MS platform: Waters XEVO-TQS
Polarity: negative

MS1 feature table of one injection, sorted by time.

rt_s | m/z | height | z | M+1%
130 | 199.741 | 1.2e7 | - | -
130 | 199.997 | 1.2e7 | - | -
130 | 209.344 | 1.2e7 | - | -
130 | 199.869 | 1.2e7 | - | -
130 | 199.677 | 1.1e7 | - | -
130 | 196.092 | 1.1e7 | - | -
130 | 199.549 | 1.0e7 | - | -
130 | 197.244 | 1.0e7 | - | -
130 | 198.141 | 1.0e7 | - | -
130 | 195.324 | 9.7e6 | - | -
130 | 199.613 | 9.3e6 | - | -
130 | 199.485 | 9.2e6 | - | -
130 | 211.713 | 7.9e6 | - | -
130 | 162.737 | 7.9e6 | - | -
130 | 199.421 | 7.5e6 | - | -
130 | 184.952 | 6.9e6 | - | -
130 | 200.125 | 6.5e6 | - | -
130 | 199.293 | 6.3e6 | - | -
130 | 162.929 | 5.8e6 | - | -
130 | 195.196 | 5.8e6 | - | -
130 | 196.156 | 5.7e6 | - | -
130 | 155.694 | 5.5e6 | - | -
130 | 134.375 | 5.3e6 | - | -
130 | 155.887 | 5.3e6 | - | -
130 | 201.854 | 4.6e6 | - | -
130 | 153.646 | 4.6e6 | - | -
130 | 156.143 | 4.1e6 | - | -
130 | 197.180 | 3.8e6 | - | -
130 | 155.566 | 3.6e6 | - | -
130 | 201.982 | 3.6e6 | - | -
130 | 153.774 | 3.5e6 | - | -
130 | 170.612 | 3.4e6 | - | -
130 | 137.192 | 3.3e6 | - | -
130 | 153.710 | 3.2e6 | - | -
130 | 154.030 | 3.1e6 | - | -
130 | 153.838 | 3.1e6 | - | -
130 | 201.918 | 2.8e6 | - | -
130 | 153.902 | 2.7e6 | - | -
130 | 153.518 | 2.6e6 | - | -
130 | 170.548 | 2.5e6 | - | -
130 | 158.639 | 2.4e6 | - | -
130 | 174.837 | 2.4e6 | - | -
130 | 135.719 | 2.2e6 | - | -
130 | 170.419 | 2.0e6 | - | -
130 | 170.484 | 1.9e6 | - | -
130 | 172.340 | 1.9e6 | - | -
130 | 253.133 | 1.6e6 | - | -
130 | 158.832 | 1.4e6 | - | -
130 | 158.703 | 1.4e6 | - | -
133 | 182.456 | 1.2e7 | - | -
133 | 183.160 | 1.0e7 | - | -
133 | 134.887 | 9.4e6 | - | -
133 | 134.759 | 9.0e6 | - | -
133 | 134.695 | 9.0e6 | - | -
133 | 160.816 | 8.9e6 | - | -
133 | 135.015 | 8.9e6 | - | -
133 | 183.224 | 8.6e6 | - | -
133 | 134.567 | 8.6e6 | - | -
133 | 185.080 | 8.4e6 | - | -
133 | 182.391 | 8.3e6 | - | -
133 | 134.631 | 8.2e6 | - | -
133 | 162.801 | 7.8e6 | - | -
133 | 135.143 | 7.7e6 | - | -
133 | 160.944 | 7.6e6 | - | -
133 | 184.504 | 7.4e6 | - | -
133 | 135.079 | 7.4e6 | - | -
133 | 156.015 | 7.3e6 | - | -
133 | 160.560 | 7.0e6 | - | -
133 | 134.503 | 6.7e6 | - | -
133 | 160.432 | 6.6e6 | - | -
133 | 155.758 | 6.4e6 | - | -
133 | 162.673 | 6.3e6 | - | -
133 | 160.304 | 6.3e6 | - | -
133 | 155.823 | 6.0e6 | - | -
133 | 162.481 | 6.0e6 | - | -
133 | 164.658 | 6.0e6 | - | -
133 | 134.439 | 6.0e6 | - | -
133 | 185.016 | 5.9e6 | - | -
133 | 155.951 | 5.9e6 | - | -
133 | 136.680 | 5.7e6 | - | -
133 | 162.417 | 5.3e6 | - | -
133 | 164.978 | 5.0e6 | - | -
133 | 162.545 | 5.0e6 | - | -
133 | 155.502 | 4.9e6 | - | -
133 | 136.552 | 4.5e6 | - | -
133 | 156.079 | 4.4e6 | - | -
133 | 162.353 | 4.3e6 | - | -
133 | 136.872 | 4.3e6 | - | -
133 | 136.488 | 4.1e6 | - | -
133 | 164.529 | 4.0e6 | - | -
133 | 136.808 | 3.9e6 | - | -
133 | 161.136 | 3.9e6 | - | -
133 | 165.106 | 3.9e6 | - | -
133 | 164.401 | 3.8e6 | - | -
133 | 155.630 | 3.4e6 | - | -
133 | 137.128 | 3.4e6 | - | -
133 | 170.868 | 3.3e6 | - | -
133 | 199.165 | 3.0e6 | - | -
133 | 155.374 | 2.9e6 | - | -
133 | 165.170 | 2.7e6 | - | -
